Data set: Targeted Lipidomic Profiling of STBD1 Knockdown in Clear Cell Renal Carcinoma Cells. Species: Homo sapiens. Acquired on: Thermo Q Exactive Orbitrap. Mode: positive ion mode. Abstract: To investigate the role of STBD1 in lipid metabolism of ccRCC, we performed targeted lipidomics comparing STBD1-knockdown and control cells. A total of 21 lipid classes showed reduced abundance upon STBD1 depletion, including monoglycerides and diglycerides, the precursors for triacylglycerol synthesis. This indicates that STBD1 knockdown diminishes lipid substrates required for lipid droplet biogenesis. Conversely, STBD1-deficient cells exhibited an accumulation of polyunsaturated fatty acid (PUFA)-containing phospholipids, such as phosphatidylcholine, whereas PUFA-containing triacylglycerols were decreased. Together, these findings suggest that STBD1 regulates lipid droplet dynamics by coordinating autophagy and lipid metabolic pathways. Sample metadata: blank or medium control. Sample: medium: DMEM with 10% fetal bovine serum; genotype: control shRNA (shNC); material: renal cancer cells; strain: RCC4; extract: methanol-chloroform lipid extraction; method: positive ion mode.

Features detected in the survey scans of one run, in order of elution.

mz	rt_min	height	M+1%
360.347	1.43	5.7e4	-
679.483	1.43	5.0e4	42
358.332	1.43	3.1e4	-
223.063	1.43	2.6e4	-
648.390	1.43	2.5e4	-
270.315	1.43	2.3e4	-
373.351	1.43	1.9e4	-
599.320	1.43	1.8e4	-
520.340	1.46	9.6e4	33
442.389	1.46	9.3e4	32
283.146	1.46	5.5e4	-
335.279	1.46	3.0e4	-
384.266	1.46	2.7e4	-
352.306	1.46	2.6e4	-
390.337	1.48	2.6e5	39
440.329	1.48	2.3e5	31
674.505	1.48	1.3e5	39
426.313	1.48	1.1e5	29
425.214	1.48	4.3e4	-
492.364	1.48	4.1e4	90
383.070	1.48	3.3e4	-
441.189	1.48	2.3e4	-
364.261	1.48	2.0e4	-
511.303	1.48	2.0e4	-
586.453	1.51	1.7e5	31
630.479	1.51	1.7e5	35
320.256	1.51	1.7e5	19
634.453	1.51	1.3e5	41
678.479	1.51	1.2e5	-
298.274	1.51	1.1e5	19
258.243	1.51	9.9e4	-
420.345	1.51	9.7e4	22
336.230	1.51	9.7e4	23
530.288	1.51	9.5e4	29
570.356	1.51	9.2e4	-
280.263	1.51	7.8e4	-
601.472	1.51	6.7e4	-
470.351	1.51	6.3e4	46
346.272	1.51	5.4e4	-
348.288	1.51	5.4e4	-
448.338	1.51	5.4e4	-
528.309	1.51	5.2e4	30
376.319	1.51	4.8e4	-
514.377	1.51	4.5e4	63
536.391	1.51	4.2e4	39
922.667	1.51	3.4e4	41
324.251	1.51	3.3e4	-
478.293	1.51	2.6e4	-
308.295	1.51	1.9e4	-
256.263	1.54	3.7e5	19
282.279	1.54	2.6e5	-
482.324	1.54	2.1e5	23
542.427	1.54	1.8e5	30
590.427	1.54	1.5e5	37
546.400	1.54	1.3e5	28
338.092	1.54	5.2e4	-
878.641	1.54	4.5e4	46
556.304	1.54	3.6e4	-
493.293	1.54	2.6e4	-
362.245	1.54	1.8e4	-
300.253	1.54	1.7e4	-
498.400	1.56	1.9e5	25
790.589	1.56	1.4e5	52
484.397	1.56	7.8e4	-
820.599	1.56	4.6e4	-
506.441	1.56	3.8e4	-
263.237	1.56	2.9e4	-
462.415	1.59	2.3e5	32
834.615	1.59	8.9e4	46
515.383	1.59	5.6e4	-
316.285	1.59	4.5e4	-
342.337	1.59	3.2e4	-
468.390	1.62	1.8e5	33
454.374	1.62	1.4e5	30
502.374	1.62	1.3e5	31
272.258	1.62	9.2e4	-
776.573	1.62	7.2e4	42
283.282	1.62	5.1e4	-
374.338	1.62	4.8e4	-
456.345	1.62	3.9e4	-
504.308	1.62	3.7e4	-
739.433	1.62	3.1e4	-
357.261	1.62	2.9e4	-
334.310	1.62	2.8e4	-
229.107	1.62	2.5e4	-
702.537	1.64	3.5e5	44
746.562	1.64	2.7e5	36
318.315	1.64	1.7e5	28
458.347	1.64	7.9e4	-
546.356	1.64	7.8e4	33
412.318	1.64	7.1e4	-
310.310	1.64	6.6e4	-
407.334	1.64	4.8e4	-
425.198	1.64	4.6e4	-
387.402	1.64	4.6e4	-
454.232	1.64	4.0e4	-
508.340	1.64	3.9e4	-
397.295	1.64	3.7e4	-
239.200	1.64	3.3e4	-
492.323	1.64	2.9e4	-
